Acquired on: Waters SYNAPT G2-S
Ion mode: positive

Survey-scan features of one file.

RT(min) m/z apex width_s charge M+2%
5.46 223.131 8.3e2 8 - -
5.48 429.990 1.5e3 15 1 -
5.48 309.009 7.3e2 12 - -
5.50 293.042 2.6e3 13 1 -
5.50 270.170 1.8e3 4 - -
5.50 394.980 5.1e2 14 - -
5.51 372.168 1.5e3 7 - -
5.51 727.364 1.2e3 6 - -
5.51 448.996 1.1e3 13 - -
5.51 198.113 8.3e2 15 - -
5.51 294.169 7.6e2 5 - -
5.51 509.028 6.3e2 12 - -
5.51 355.012 4.0e2 12 - -
5.53 1007.429 5.3e3 3 - -
5.53 266.138 2.8e3 6 - -
5.53 109.101 7.3e2 5 - -
5.55 325.211 1.9e3 5 - -
5.56 235.133 2.2e3 4 - -
5.56 147.117 7.2e2 18 - -
5.56 165.127 6.7e2 7 - -
5.56 135.117 6.6e2 22 - -
5.56 319.152 5.4e2 11 - -
5.58 513.186 6.6e3 3 - -
5.58 265.141 2.5e3 4 - -
5.58 388.964 1.2e3 16 - -
5.58 243.064 5.2e2 11 - -
5.62 177.164 2.6e3 9 - -
5.62 286.087 2.2e3 4 - -
5.62 195.174 1.6e3 3 - -
5.62 215.070 4.0e2 15 - -
5.63 301.071 2.7e3 5 - -
5.63 255.066 1.1e3 11 - -
5.63 219.138 9.6e2 16 - -
5.63 287.055 7.0e2 18 - -
5.63 293.137 7.0e2 13 - -
5.63 193.122 5.2e2 19 - -
5.65 400.269 1.8e3 10 - -
5.65 372.998 1.4e3 12 - -
5.65 367.011 8.9e2 13 - -
5.68 181.086 4.4e3 6 - -
5.68 209.117 3.0e3 7 - -
5.68 149.096 2.0e3 8 - -
5.68 251.164 1.9e3 7 - -
5.68 441.211 1.7e3 5 - -
5.68 411.198 1.1e3 11 - -
5.68 236.168 8.2e2 18 - -
5.68 249.148 7.4e2 15 - -
5.68 107.086 6.3e2 14 - -
5.68 191.106 4.8e2 8 - -
5.70 293.173 1.2e3 5 - -
5.70 235.169 6.0e2 21 - -
5.71 344.152 5.0e3 7 1 -
5.71 278.136 1.5e3 4 - -
5.71 177.128 7.9e2 22 - -
5.71 275.126 6.8e2 9 - -
5.73 244.155 6.7e3 4 1 -
5.73 266.136 3.6e3 5 - -
5.73 263.164 1.1e3 9 - -
5.73 321.167 8.0e2 4 - -
5.73 397.256 6.2e2 9 - -
5.75 279.157 4.5e3 4 - -
5.75 315.086 1.8e3 3 - -
5.75 226.144 1.4e3 5 - -
5.75 203.143 8.8e2 5 - -
5.75 133.102 7.9e2 11 - -
5.75 247.132 7.7e2 8 - -
5.75 175.148 6.3e2 13 - -
5.76 233.153 6.3e2 16 - -
5.78 239.164 2.8e3 3 - -
5.82 988.594 7.6e3 6 - -
5.82 1173.453 6.9e3 11 - -
5.83 1105.310 8.2e3 5 - -
5.83 1103.722 8.0e3 10 - -
5.83 1172.520 7.6e3 5 - -
5.83 1042.350 7.6e3 5 - -
5.83 1046.793 6.8e3 11 - -
5.83 1172.327 6.8e3 6 - -
5.83 1107.138 6.6e3 4 - -
5.83 1107.959 6.5e3 11 - -
5.83 1107.839 5.9e3 10 - -
5.83 991.595 5.8e3 10 - -
5.85 1046.462 8.0e3 11 - -
5.85 1108.018 7.4e3 11 - -
5.85 1038.119 7.2e3 8 2 -
5.85 1046.572 7.1e3 11 - -
5.85 1036.075 7.0e3 10 3 -
5.85 1177.209 7.0e3 11 - -
5.85 1096.356 6.7e3 4 - -
5.85 1107.075 6.1e3 10 - -
5.85 1103.961 5.7e3 9 - -
5.87 1099.366 8.2e3 11 - -
5.87 1046.015 7.2e3 9 2 -
5.87 934.913 7.0e3 4 - -
5.87 1045.628 6.9e3 6 3 -
5.87 1108.902 6.7e3 9 - -
5.87 1103.370 6.7e3 4 - -
5.87 1107.487 6.5e3 10 - -
5.87 1035.623 6.4e3 5 - -
5.87 1178.332 6.4e3 8 - -
5.87 1106.428 5.9e3 10 - -
